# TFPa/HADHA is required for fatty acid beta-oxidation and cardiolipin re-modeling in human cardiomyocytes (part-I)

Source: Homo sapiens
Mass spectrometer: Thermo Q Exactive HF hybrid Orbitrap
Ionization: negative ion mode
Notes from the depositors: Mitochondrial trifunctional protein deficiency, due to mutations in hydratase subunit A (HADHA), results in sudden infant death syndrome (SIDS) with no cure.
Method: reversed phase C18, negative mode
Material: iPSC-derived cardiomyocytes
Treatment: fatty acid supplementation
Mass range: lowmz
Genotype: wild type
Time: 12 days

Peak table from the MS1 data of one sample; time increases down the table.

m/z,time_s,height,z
575.138,755,1.3e5,-
135.894,756,3.2e5,-
388.957,756,2.4e5,-
228.981,756,2.2e5,-
337.236,756,2.0e5,-
260.899,756,2.0e5,-
155.865,756,1.7e5,-
255.087,756,1.7e5,-
315.145,756,1.6e5,-
203.973,756,1.5e5,-
327.181,756,1.4e5,-
113.925,756,2.5e5,-
246.020,756,1.5e5,-
185.962,756,1.4e5,-
331.140,756,1.5e5,-
202.030,757,2.2e5,-
319.140,757,1.6e5,-
391.304,757,1.2e5,-
212.130,758,6.2e5,-
369.998,758,1.4e5,-
215.896,758,1.3e5,-
227.201,758,7.8e5,-
201.858,758,6.5e5,-
286.036,758,5.6e5,-
269.249,758,4.5e5,-
198.864,758,3.8e5,-
241.108,758,3.7e5,-
297.244,758,3.6e5,-
199.170,758,2.9e5,-
171.102,758,2.9e5,-
269.212,758,2.8e5,-
465.326,758,2.8e5,-
305.161,758,2.2e5,-
301.166,758,2.0e5,-
403.197,758,1.9e5,-
389.291,758,1.8e5,-
202.857,758,1.7e5,-
394.288,758,1.7e5,-
577.415,758,1.6e5,-
274.182,758,1.5e5,-
327.181,758,1.5e5,-
299.202,758,1.5e5,-
363.166,758,1.3e5,-
387.956,759,8.7e5,-
259.901,759,8.0e5,-
281.249,759,7.8e5,-
286.000,759,4.9e5,-
117.918,759,4.1e5,-
258.252,759,3.9e5,-
257.947,759,3.8e5,-
218.931,759,3.7e5,-
274.015,759,3.7e5,-
339.233,759,3.4e5,-
142.943,759,3.2e5,-
256.906,759,3.0e5,-
245.984,759,2.8e5,-
121.028,759,2.7e5,-
407.192,759,2.5e5,-
244.953,759,2.4e5,-
379.269,759,2.4e5,-
347.171,759,2.3e5,-
143.070,759,2.2e5,-
391.198,759,2.1e5,-
450.315,759,2.1e5,-
361.187,759,2.1e5,-
289.129,759,2.0e5,-
299.150,759,1.8e5,-
291.145,759,1.8e5,-
257.140,759,1.8e5,-
217.934,759,1.8e5,-
339.327,759,1.8e5,-
118.923,759,1.8e5,-
217.108,759,1.7e5,-
385.962,759,1.6e5,-
132.899,759,1.5e5,-
315.145,759,1.5e5,-
136.890,759,6.1e5,-
129.055,759,2.2e5,-
140.964,759,1.7e5,-
150.889,759,1.6e5,-
201.940,759,1.5e5,-
138.019,759,1.5e5,-
231.087,759,1.5e5,-
212.134,760,4.7e5,-
185.911,760,4.6e5,-
226.090,760,3.4e5,-
135.894,760,2.1e5,-
436.074,760,1.5e5,-
403.306,760,1.4e5,-
222.841,760,1.3e5,-
273.979,760,9.4e5,1
174.970,760,2.8e5,-
145.050,760,2.8e5,-
398.899,760,2.3e5,-
153.868,760,2.2e5,-
301.912,760,2.2e5,-
132.922,760,2.0e5,-
199.851,760,1.9e5,-
173.081,760,1.8e5,-
175.060,760,1.8e5,-
201.076,760,1.7e5,-
338.946,760,1.7e5,-
174.933,760,4.7e5,-
156.944,760,1.4e5,-
100.938,760,1.1e5,-
128.034,761,2.6e5,-
298.130,761,2.4e5,-
187.097,761,2.1e5,-
111.019,761,1.5e5,-
198.941,761,1.2e5,-
165.018,761,1.1e5,-
110.035,761,1.1e5,-
344.135,761,5.7e5,1
595.048,761,5.7e5,1
272.096,761,5.0e5,-
166.032,761,4.6e5,-
159.012,761,3.6e5,-
132.966,761,3.3e5,-
256.973,761,3.3e5,-
220.020,761,2.8e5,-
302.089,761,2.3e5,-
407.284,761,2.2e5,-
254.958,761,2.1e5,-
256.083,761,1.4e5,-
255.073,761,1.3e5,-
130.951,761,1.1e5,-
240.106,761,1.1e5,-
157.011,762,7.9e5,-
142.995,762,7.0e5,-
155.990,762,3.5e5,-
170.006,762,2.3e5,-
212.927,762,2.2e5,-
159.985,762,1.9e5,-
122.035,762,1.7e5,-
155.001,762,1.7e5,-
173.006,762,1.4e5,-
104.953,762,1.3e5,-
508.986,762,9.9e5,-
494.970,762,9.1e5,-
226.963,762,6.6e5,-
240.978,762,6.4e5,-
154.995,762,3.3e5,-
180.972,762,2.9e5,-
102.956,762,2.8e5,-
125.042,762,2.6e5,-
308.966,762,2.4e5,-
307.002,762,2.4e5,-
188.971,762,1.8e5,-
118.968,762,1.4e5,-
171.027,762,1.0e5,-
387.026,763,6.9e5,-
455.014,763,6.7e5,-
202.987,763,5.8e5,-
523.001,763,5.7e5,-
156.990,763,4.4e5,-
398.988,763,4.1e5,-
129.975,763,4.1e5,-
302.963,763,4.0e5,-
384.971,763,3.2e5,-
466.974,763,3.1e5,-
201.025,763,2.6e5,-
299.006,763,2.4e5,-
390.969,763,2.4e5,-
348.966,763,2.0e5,-
480.990,763,2.0e5,-
322.982,763,1.9e5,-
187.009,763,1.6e5,-
248.997,763,1.5e5,-
316.104,763,5.5e5,1
220.960,763,3.8e5,-
331.000,763,3.8e5,-
174.954,763,3.0e5,-
356.915,763,2.8e5,-
413.003,763,2.8e5,-
441.034,763,2.1e5,-
238.968,763,2.0e5,-
404.985,763,1.8e5,-
546.963,763,1.4e5,-
382.956,763,1.3e5,-
166.993,764,1.5e5,-
212.128,764,5.3e5,-
123.901,764,3.9e5,-
125.899,764,1.4e5,-
147.945,764,1.1e5,-
383.175,764,1.0e5,-
132.019,765,4.9e5,-
269.088,765,3.7e5,-
185.911,765,2.4e5,-
359.154,765,1.8e5,-
364.951,765,1.2e5,-
200.945,765,1.7e5,-
396.972,765,1.4e5,-
492.991,766,1.3e5,-
208.351,766,1.2e5,-
200.858,766,5.1e5,-
282.948,766,2.0e5,-
122.035,766,1.5e5,-
431.193,766,1.4e5,1
201.858,766,1.2e5,-
215.899,766,1.2e5,-
331.267,766,1.1e5,-
259.901,766,1.0e5,-
116.933,767,7.8e5,-
247.018,767,1.5e5,-
211.227,767,2.5e5,-
212.927,767,2.4e5,-
329.021,767,1.2e5,-
212.133,768,6.1e5,-
117.927,769,5.5e5,-
411.024,769,1.3e5,-
450.980,769,1.2e5,-
200.892,769,2.4e5,-
116.024,769,2.1e5,-
365.937,769,1.2e5,-
212.018,772,7.4e5,1
211.227,772,1.8e5,-
212.927,772,1.5e5,-
352.946,773,1.7e5,-
204.970,773,1.5e5,-
434.949,773,1.3e5,-
208.353,773,1.2e5,-
212.015,774,5.5e5,-
120.056,774,3.6e5,-
215.897,775,1.3e5,-
